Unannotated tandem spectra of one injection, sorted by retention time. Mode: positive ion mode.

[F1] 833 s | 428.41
415.31:4 410.34:3 406.32:28 397.09:5 395.63:3 384.25:25 374.93:5 368.16:2 362.20:6 353.28:4 339.76:3 327.20:4 309.29:9 287.20:4 265.76:3 264.91:24 252.07:3 243.10:59 238.92:12 221.00:100 199.00:85 195.07:5 185.93:3 184.76:8 176.86:66 154.94:19 146.11:5 132.86:25

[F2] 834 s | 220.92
205.19:4 204.17:7 203.06:13 199.41:1 193.10:6 191.91:1 179.87:2 178.89:6 177.05:100 174.92:8 168.05:4 164.99:2 164.07:1 163.22:2 162.59:2 160.99:2 154.86:82 145.90:12 136.99:2 135.01:1 132.97:63 124.00:8 119.09:2 110.94:4 101.82:4 88.88:16 80.01:2 72.91:1

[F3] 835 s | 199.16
190.15:5 184.03:2 181.00:29 178.06:2 177.06:49 170.89:4 168.82:3 167.91:22 162.90:7 161.13:3 157.81:2 156.87:4 155.80:6 154.91:100 152.95:7 145.97:25 140.76:2 138.91:5 136.89:2 133.92:2 132.85:85 123.81:41 110.82:14 101.85:24 97.02:2 88.90:28 79.80:9 74.00:3

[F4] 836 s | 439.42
437.26:2 430.22:10 421.40:8 419.11:2 417.97:4 417.16:33 395.39:20 393.58:2 381.08:2 351.11:5 337.19:3 305.28:11 298.20:10 276.13:11 275.38:3 265.25:5 261.22:3 254.03:48 232.03:100 221.04:7 217.26:3 209.98:79 188.10:41 177.00:15 165.90:28 161.21:2 144.02:8 132.97:21

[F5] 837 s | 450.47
441.24:14 433.33:7 431.87:9 430.09:6 429.16:5 428.27:53 406.96:7 406.15:15 397.19:10 390.32:6 371.13:9 353.10:12 331.21:13 309.11:10 287.02:10 283.19:13 265.01:41 247.86:6 243.73:8 243.03:54 239.01:5 221.17:94 199.07:100 195.10:15 176.96:59 154.91:49 146.07:13 133.01:30

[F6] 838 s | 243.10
225.05:10 215.08:2 207.53:1 202.02:2 200.92:2 198.96:100 197.01:2 187.03:2 185.09:2 183.04:2 177.01:26 168.29:2 158.97:1 154.91:12 132.92:3 123.82:2 101.94:2

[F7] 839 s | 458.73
450.86:3 450.24:100 441.00:2 440.35:3 436.65:5 428.24:8 414.72:5 406.19:9 397.26:2 361.55:2 353.23:3 309.11:4 286.99:3 283.23:2 273.53:5 265.16:10 251.56:7 243.12:10 238.95:2 229.56:7 221.01:18 207.48:5 199.12:11 195.19:1 176.96:13 155.11:1 132.95:3

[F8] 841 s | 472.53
472.43:10 463.03:35 459.13:14 454.37:19 450.84:19 450.24:62 441.35:19 439.02:9 431.13:8 428.85:9 427.85:35 418.95:12 413.96:9 397.33:14 384.36:14 371.33:13 353.30:38 327.19:12 308.92:15 278.16:10 264.98:36 243.11:73 239.15:10 220.92:80 199.67:10 199.04:91 176.91:100 154.93:21

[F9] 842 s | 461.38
453.02:4 452.36:15 439.21:24 425.41:5 417.30:35 357.24:5 349.25:9 341.41:5 329.23:4 313.14:5 309.11:8 305.21:8 297.99:5 287.06:4 276.03:26 265.21:9 261.13:7 254.00:52 231.99:100 221.04:7 217.06:6 209.99:92 188.03:68 186.97:5 177.01:16 166.00:18 143.90:9 133.07:16

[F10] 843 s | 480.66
472.16:100 463.22:3 462.38:6 458.70:15 450.34:14 436.91:2 428.26:17 422.51:2 418.78:2 405.66:3 397.22:4 353.29:8 309.14:6 295.46:4 288.13:4 286.94:5 283.32:3 282.22:2 273.72:7 265.03:15 251.56:9 243.15:23 238.41:3 229.65:6 221.08:27 199.08:16 177.03:13 155.13:4

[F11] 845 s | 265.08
265.13:7 250.26:10 249.00:7 247.09:38 246.38:8 237.18:22 236.19:12 229.09:9 223.76:15 223.01:26 221.07:100 219.13:10 209.11:7 206.98:11 205.06:23 199.08:5 194.08:7 190.95:8 179.03:11 177.03:62 169.10:8 154.85:7 135.14:7 133.05:25 129.25:5 119.04:6 101.05:5 88.90:18

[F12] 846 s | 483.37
481.51:10 479.33:8 474.36:13 465.35:43 461.28:35 459.54:9 439.32:44 437.30:8 435.42:7 423.38:9 421.23:10 395.20:7 391.03:10 381.30:10 349.36:8 309.07:12 305.34:21 298.06:8 275.98:19 261.14:18 254.01:84 231.97:76 221.20:9 210.08:100 187.99:98 177.00:16 174.93:9 165.99:38

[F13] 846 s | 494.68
494.46:20 487.37:9 485.80:7 481.09:8 477.09:20 476.19:7 472.67:33 465.27:12 464.44:12 459.02:13 458.14:8 452.87:7 450.14:7 449.13:8 437.17:7 433.13:17 406.31:7 397.18:8 327.16:20 308.97:23 283.12:9 265.18:39 242.96:51 221.16:100 198.99:93 195.17:17 177.07:64 155.01:29

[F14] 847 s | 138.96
138.98:67 129.47:3 120.95:100 110.95:27 110.27:11 97.89:24 96.84:63 94.90:26 92.96:19 82.90:4 80.73:6 78.86:8 68.88:2

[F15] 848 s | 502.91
494.88:7 494.24:100 485.08:8 480.98:13 480.33:4 472.22:9 458.76:11 450.28:6 428.23:4 418.62:3 397.25:5 371.10:3 353.09:8 340.93:3 309.04:11 295.41:3 287.13:6 265.04:8 251.64:7 245.06:3 243.04:13 239.06:4 229.33:6 221.08:23 207.71:4 199.07:12 176.94:11 155.05:3

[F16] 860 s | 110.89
110.95:100 99.15:9 92.93:75 90.93:5 90.20:91 83.46:3 82.85:80 81.79:6 68.94:50 68.09:2 67.02:3 54.88:9

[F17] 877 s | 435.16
417.18:100 399.11:1 379.08:1 361.05:76 347.24:1 343.21:57 333.28:1 317.05:14 305.25:2 287.11:13 269.00:9 233.07:1 225.12:12 223.99:2 150.05:1 131.96:2

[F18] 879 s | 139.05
139.05:22 120.97:100 118.44:8 110.93:45 105.02:2 97.81:16 96.79:46 94.95:15 92.80:8 82.97:2 80.89:5 78.72:1 68.77:2 56.76:2

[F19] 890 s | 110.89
110.99:100 92.86:75 90.33:69 89.53:35 83.50:2 82.79:97 80.94:6 68.88:50 66.98:2 65.01:2 54.81:12

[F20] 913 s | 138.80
138.94:23 127.12:1 123.83:2 120.87:100 117.82:2 113.89:3 110.99:39 109.98:5 108.94:1 104.97:2 97.88:17 96.92:59 96.25:15 94.92:17 92.89:17 82.91:9 80.84:6 78.88:4 57.01:1

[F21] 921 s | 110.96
110.99:100 99.10:12 92.92:51 90.91:2 90.14:60 82.90:61 81.83:1 68.83:45 66.92:6 54.92:5

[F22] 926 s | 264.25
246.09:100 235.84:4 228.20:2 223.05:4 221.95:4 218.11:2 208.18:2 192.19:2 191.02:81 190.08:5 173.05:20 172.10:2 165.11:6 163.00:16 156.12:2 149.02:8 146.98:50 144.99:19 141.82:2 131.07:4 121.04:2 118.86:15 116.98:2 108.95:4 106.86:4 105.01:9 90.87:3 82.90:3

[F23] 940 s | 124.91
124.94:12 106.87:100 103.87:1 96.93:31 82.78:8 80.90:6 78.95:2 68.88:3

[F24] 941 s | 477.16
459.30:100 403.07:3 385.21:24 361.08:19 359.28:3 355.27:2 343.10:26 317.20:10 287.12:5 273.86:1 268.94:4 242.80:1 225.00:7 223.91:1

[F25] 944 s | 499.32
499.21:9 490.51:3 485.25:3 484.01:4 481.20:40 471.22:4 467.30:4 441.25:7 439.22:5 425.25:9 408.27:8 407.32:58 384.06:4 383.06:100 381.19:19 367.24:8 366.16:13 365.12:79 353.39:9 347.27:17 339.17:41 337.16:3 325.11:4 309.16:3 285.47:5 251.15:3 221.81:4 208.95:3

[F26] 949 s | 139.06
139.13:22 120.91:100 118.35:3 110.98:37 108.96:3 97.85:17 96.87:63 94.95:25 92.92:12 91.03:1 82.91:3 80.82:9 78.81:4 68.84:5 56.82:1

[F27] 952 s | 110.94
110.90:92 99.88:3 99.27:7 92.91:100 91.11:2 90.48:67 89.84:44 82.87:100 78.79:3 68.90:99 66.89:10 54.94:9

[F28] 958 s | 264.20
246.16:55 223.08:5 222.06:17 208.11:5 206.16:6 194.13:4 191.01:100 174.80:3 173.00:44 163.03:19 154.91:4 151.40:4 149.01:56 147.04:24 144.97:51 136.96:5 134.94:11 132.99:64 130.98:20 128.94:5 121.00:4 119.03:22 108.95:7 106.92:11 104.96:29 96.84:4 92.85:5 90.76:7

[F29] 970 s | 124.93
125.00:13 106.91:100 96.93:45 82.88:11 80.93:5 78.81:2 68.76:7

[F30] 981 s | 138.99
138.97:17 120.99:100 118.25:6 110.88:30 109.11:1 107.08:2 97.82:9 96.83:58 94.99:16 92.95:13 83.00:2 80.97:7 78.90:3 68.78:6 57.01:2

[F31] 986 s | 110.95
110.96:74 99.27:10 98.28:2 96.00:1 92.96:65 90.91:3 90.26:100 82.85:83 81.04:8 78.90:2 68.92:67 66.89:3 56.94:2 54.80:17

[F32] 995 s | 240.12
240.21:44 222.13:33 212.18:7 211.23:4 204.19:11 198.85:16 198.00:8 194.02:4 182.95:100 179.92:7 174.22:5 169.99:7 166.96:4 164.93:12 156.05:7 141.92:12 139.24:4 135.07:3 132.92:4 123.03:21 108.98:94 97.08:12 94.99:78 84.91:10 83.02:13 80.83:14 78.94:4 70.93:3

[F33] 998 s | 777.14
759.36:94 758.26:17 747.49:10 742.42:15 701.14:9 685.12:100 684.07:18 678.30:41 675.42:18 667.29:45 659.23:33 655.56:16 612.29:17 565.36:20 554.99:14 547.65:9 460.19:33 444.23:21 431.33:12 424.18:18 417.22:19 411.35:15 393.09:12 383.36:9 355.23:25 343.28:22 267.31:11 262.10:15

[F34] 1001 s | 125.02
124.99:14 107.01:100 96.91:43 82.93:8 80.91:9 78.84:2 68.85:4

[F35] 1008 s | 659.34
659.63:1 641.38:100 623.37:3 613.37:1 599.55:1 567.25:72 549.17:9 541.24:34 523.31:3 493.17:2 475.32:3 449.23:7 423.22:2 397.14:2 353.22:1 317.28:14 225.15:5

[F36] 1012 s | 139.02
139.00:11 120.92:100 118.35:1 110.96:27 97.90:12 96.86:39 94.97:16 92.99:9 82.93:2 80.93:3 78.97:2 68.89:6

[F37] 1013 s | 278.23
260.13:100 250.08:10 242.11:7 236.15:31 222.05:26 216.07:9 205.18:11 204.09:66 191.10:14 190.30:12 187.02:38 186.00:25 176.88:7 176.11:10 162.97:8 161.01:46 158.96:35 148.99:17 147.13:10 144.90:13 142.98:12 132.95:27 131.01:13 123.11:7 120.92:8 118.90:18 116.96:9 104.82:12

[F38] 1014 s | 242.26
242.32:18 224.01:3 200.95:1 187.22:1 186.09:100 184.15:36 172.07:2 142.08:69 130.12:10 99.92:6

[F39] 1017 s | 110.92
110.96:63 99.23:8 92.85:56 90.33:100 89.68:25 82.89:67 80.85:2 68.87:29 67.03:2 66.39:1 56.89:5 54.92:7

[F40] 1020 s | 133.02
132.94:53 117.90:9 114.95:5 112.63:2 111.86:4 104.94:100 91.85:4 90.86:8 88.83:58 87.04:2 66.88:1 54.78:7

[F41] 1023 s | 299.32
283.14:9 282.22:16 281.06:100 272.28:9 271.12:12 268.20:15 263.11:16 257.94:10 256.24:10 254.20:20 253.08:18 245.02:11 243.08:16 241.01:16 239.11:17 238.12:37 237.25:14 225.09:10 223.13:5 215.17:10 211.14:7 201.20:5 195.07:6 185.18:6 174.98:6 122.95:7 116.88:8 98.88:17

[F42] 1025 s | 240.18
240.24:77 226.35:1 222.14:5 212.22:5 203.97:1 184.26:2 182.99:100 182.01:2 165.06:14 156.06:17 134.82:3 122.94:19 108.87:95 98.94:3 96.95:9 94.91:80 92.97:1 84.81:9 82.90:18 80.90:20 78.84:1 70.97:7

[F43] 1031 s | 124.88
124.93:19 106.96:100 103.77:1 96.95:60 82.93:14 80.85:11 78.81:5 68.88:6 66.94:2 54.92:1

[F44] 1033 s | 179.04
178.99:5 161.01:70 158.05:1 150.95:23 146.94:11 145.85:2 143.13:1 137.84:20 136.88:100 135.04:5 133.03:14 122.95:9 120.97:15 118.94:8 111.05:2 109.06:6 106.86:3 104.72:2 94.93:5 92.79:1

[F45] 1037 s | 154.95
155.30:1 145.54:1 143.05:1 139.97:2 138.11:2 136.97:100 134.18:1 126.92:11 122.91:12 119.05:7 113.82:95 112.97:23 110.96:24 108.86:67 98.82:16 96.92:6 94.85:18 92.83:5 90.90:2 80.92:3 72.92:2 70.90:2

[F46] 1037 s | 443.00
433.71:10 425.37:100 424.29:29 415.28:10 411.13:14 407.24:24 401.78:16 399.22:14 383.28:10 382.38:24 379.35:15 369.18:29 368.25:13 355.37:11 341.61:18 329.34:25 311.24:14 310.55:19 283.22:12 281.24:14 278.21:13 267.10:11 239.29:13 238.11:12 194.97:10 193.13:10 189.08:9 180.99:10

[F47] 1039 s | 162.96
163.12:11 147.99:2 146.90:2 144.95:100 143.04:2 142.27:2 134.96:46 130.94:90 126.56:2 121.86:6 120.98:53 118.93:6 116.94:5 110.95:1 106.87:82 104.92:20 102.91:5 100.83:2 94.93:3 92.94:6 88.90:25 82.94:3 80.96:2 56.88:3 54.97:1

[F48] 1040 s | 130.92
130.96:10 113.83:4 112.86:6 109.85:3 102.86:100 96.85:3 91.12:3 84.71:3 73.95:9 70.92:1 69.80:1 56.88:2 54.88:2

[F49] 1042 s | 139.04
138.96:14 126.93:1 120.96:100 118.06:5 110.94:29 108.99:1 98.74:1 97.81:13 96.90:71 94.85:13 92.96:11 90.95:2 82.84:1 80.93:4 78.99:2 68.86:3 54.90:1

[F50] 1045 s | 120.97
120.93:52 105.84:1 104.92:34 92.92:100 78.81:8 76.99:2

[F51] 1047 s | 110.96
110.94:28 99.27:20 92.95:28 90.30:100 89.69:18 82.91:43 68.91:32 66.92:3 54.97:2

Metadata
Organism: Echinacea purpurea
MS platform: LTQ XL
Preparation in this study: Plant material and supplements extracted; some extracts fractionated by water-methanol steps; analysed by LC-MS/MS on an LTQ XL.
Sample: material: root extract
Study: Analysis of botanicals and botanical supplements by LC-MS/MS-based molecular networking: approaches for annotating plant metabolites and authentication
Repository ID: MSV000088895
